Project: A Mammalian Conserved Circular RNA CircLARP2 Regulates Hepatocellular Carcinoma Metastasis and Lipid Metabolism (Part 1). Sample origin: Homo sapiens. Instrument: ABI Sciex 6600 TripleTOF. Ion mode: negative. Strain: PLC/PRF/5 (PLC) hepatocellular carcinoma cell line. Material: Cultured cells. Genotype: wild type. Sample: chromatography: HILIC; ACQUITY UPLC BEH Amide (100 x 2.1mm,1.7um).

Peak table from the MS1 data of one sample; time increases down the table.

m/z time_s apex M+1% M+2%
616.2872 173 3.8e5 26 -
610.2699 173 2.3e5 - -
684.2750 173 1.7e5 39 -
752.2624 173 1.2e5 - -
548.2994 174 8.4e5 29 -
357.1610 174 3.1e5 - -
678.2580 174 2.0e5 41 -
283.2652 174 1.7e5 - -
425.1485 174 1.4e5 - -
493.1370 174 1.4e5 - -
561.1238 174 1.1e5 - -
560.8879 174 9.6e4 - -
227.2021 175 6.7e5 14 -
295.1901 175 3.6e5 - -
285.9095 175 1.7e5 - -
588.8999 175 1.5e5 - -
266.1523 175 1.5e5 - -
377.2733 175 1.3e5 - -
363.1782 175 1.1e5 - -
226.9184 175 1.1e5 - -
458.8643 175 1.1e5 - -
316.2423 176 7.2e5 24 37
256.9560 176 6.2e5 - -
230.9564 176 4.7e5 - -
326.9052 176 4.0e5 - -
311.1699 176 3.2e5 22 -
280.2655 176 2.9e5 21 -
388.8755 176 2.4e5 - -
570.8489 176 2.3e5 - -
712.8418 176 2.2e5 - -
524.8507 176 2.1e5 - -
371.9023 176 1.7e5 - -
365.8859 176 1.6e5 - -
400.9106 176 1.6e5 - -
660.8285 176 1.5e5 - -
658.3922 176 1.5e5 - -
396.8925 176 1.4e5 - -
439.8899 176 1.4e5 - -
303.9146 176 1.4e5 - -
398.9134 176 1.3e5 - -
546.8551 176 1.2e5 - -
484.8849 176 1.1e5 - -
501.8616 176 1.0e5 - -
433.8731 176 1.0e5 - -
343.9963 176 1.0e5 - -
306.9386 176 1.0e5 - -
418.8963 176 9.5e4 - -
728.8159 176 9.4e4 - -
228.0647 176 9.3e4 - -
372.9029 177 1.0e6 - -
203.0604 177 8.3e5 - -
288.9376 177 7.9e5 18 14
508.8780 177 7.8e5 12 -
514.8951 177 7.8e5 - -
226.9665 177 6.0e5 14 12
506.3271 177 5.6e5 32 -
320.8875 177 4.1e5 - -
294.9545 177 3.8e5 19 16
325.1856 177 3.7e5 22 -
258.9170 177 3.5e5 - -
644.8535 177 3.5e5 - -
650.8704 177 2.5e5 - -
254.9180 177 2.4e5 - -
204.9570 177 2.3e5 - -
249.9789 177 2.3e5 - -
231.9322 177 2.2e5 28 53
550.8667 177 2.2e5 - -
308.9082 177 1.8e5 - -
592.8389 177 1.8e5 - -
598.8567 177 1.6e5 - -
239.9037 177 1.5e5 - -
224.9389 177 1.4e5 - -
226.9280 177 1.2e5 - -
425.2923 177 1.2e5 - -
574.3146 177 1.2e5 - -
566.8388 177 1.2e5 - -
220.1472 177 1.2e5 - -
402.8862 177 1.1e5 - -
544.8495 177 1.1e5 - -
552.8719 177 1.1e5 - -
260.9171 177 1.1e5 - -
292.9272 177 1.0e5 - -
280.9393 177 1.0e5 - -
322.9054 177 1.0e5 - -
654.8106 177 1.0e5 - -
466.9017 177 9.8e4 - -
210.9500 177 9.7e4 - -
440.8904 178 1.0e6 10 -
265.1489 178 1.0e6 - -
394.8927 178 5.4e5 - -
582.8828 178 5.4e5 - -
293.1769 178 3.3e5 - -
362.9424 178 2.8e5 - -
271.2289 178 2.7e5 - -
462.8810 178 2.3e5 - -
638.8361 178 2.1e5 - -
424.9132 178 2.1e5 - -
236.1060 178 1.9e5 - -
418.3007 178 1.7e5 - -
612.8367 178 1.4e5 - -
297.1541 178 1.4e5 - -
416.8968 178 1.3e5 - -
322.8880 178 1.3e5 63 -
666.8457 178 1.3e5 - -
232.9451 178 1.2e5 - -
384.8753 178 1.2e5 - -
492.9005 178 1.2e5 - -
240.9115 178 1.1e5 - -
221.1551 178 1.1e5 - -
468.8987 178 1.0e5 - -
686.8418 178 1.0e5 - -
624.8706 178 9.5e4 - -
576.8657 179 5.4e5 - -
414.8912 179 3.6e5 - -
434.8734 179 3.1e5 - -
520.9119 179 2.9e5 - -
339.2012 179 2.8e5 - -
248.9007 179 2.8e5 - -
401.0795 179 2.6e5 27 -
502.8613 179 2.6e5 - -
456.8635 179 2.5e5 - -
248.9102 179 2.4e5 - -
264.9354 179 2.1e5 - -
356.9251 179 2.1e5 - -
217.1125 179 2.0e5 - -
530.8685 179 2.0e5 - -
262.9380 179 1.9e5 - -
254.9269 179 1.9e5 - -
328.9050 179 1.7e5 - -
351.0138 179 1.6e5 - -
542.1817 179 1.5e5 - -
311.2029 179 1.4e5 - -
718.8585 179 1.4e5 - -
706.8240 179 1.4e5 - -
322.9152 179 1.3e5 - -
678.1569 179 1.2e5 - -
476.8621 179 1.2e5 - -
246.9372 179 1.1e5 - -
680.8240 179 1.1e5 - -
276.9200 179 1.1e5 - -
288.9539 179 1.1e5 - -
360.9149 179 1.0e5 - -
614.8428 179 1.0e5 - -
536.8255 179 9.8e4 - -
604.1526 179 9.2e4 - -
253.2181 180 9.7e5 14 -
474.1940 180 4.9e5 38 -
401.2922 180 4.8e5 19 -
255.2338 180 4.6e5 21 -
321.2059 180 4.3e5 18 -
278.9159 180 3.7e5 - -
445.2406 180 2.6e5 23 -
482.8791 180 2.5e5 - -
332.9232 180 2.4e5 - -
316.8884 180 2.1e5 - -
403.2658 180 2.0e5 42 -
419.2411 180 1.9e5 - -
618.8544 180 1.8e5 - -
519.1517 180 1.6e5 - -
444.3170 180 1.4e5 - -
389.1939 180 1.3e5 - -
666.5390 180 1.3e5 - -
384.8865 180 1.2e5 - -
346.9036 180 1.2e5 - -
435.2897 180 1.2e5 - -
419.3037 180 1.2e5 - -
457.1820 180 1.2e5 - -
336.9432 180 1.1e5 - -
390.8756 180 9.8e4 - -
383.1765 182 3.9e5 20 -
667.5359 182 3.8e5 55 -
451.1647 182 1.9e5 - -
587.1398 182 1.2e5 - -
735.5232 182 1.1e5 - -
303.2341 183 4.9e5 24 -
371.2218 183 2.0e5 26 -
392.2670 183 1.3e5 - -
284.9328 183 1.0e5 - -
352.9210 184 1.7e5 - -
433.1924 184 1.2e5 - -
620.3568 184 1.0e5 - -
552.3693 185 7.0e5 33 -
492.3481 185 2.8e5 26 -
399.2703 191 3.6e5 28 -
391.2638 191 1.8e5 - -
467.2586 191 1.2e5 29 -
554.3851 197 1.5e5 29 -
425.2863 199 1.2e5 30 -
532.3046 200 3.9e5 32 -
600.2925 201 1.6e5 30 -
594.2754 201 1.2e5 25 -
668.2804 201 9.5e4 42 -
340.2873 210 2.6e5 22 -
411.2923 217 2.2e5 32 -
377.2747 221 1.7e5 23 -
595.2650 227 1.8e5 36 -
663.2526 227 1.2e5 39 -
533.2941 228 7.1e5 30 7
372.3134 228 2.7e5 24 -
601.2818 228 2.1e5 33 -
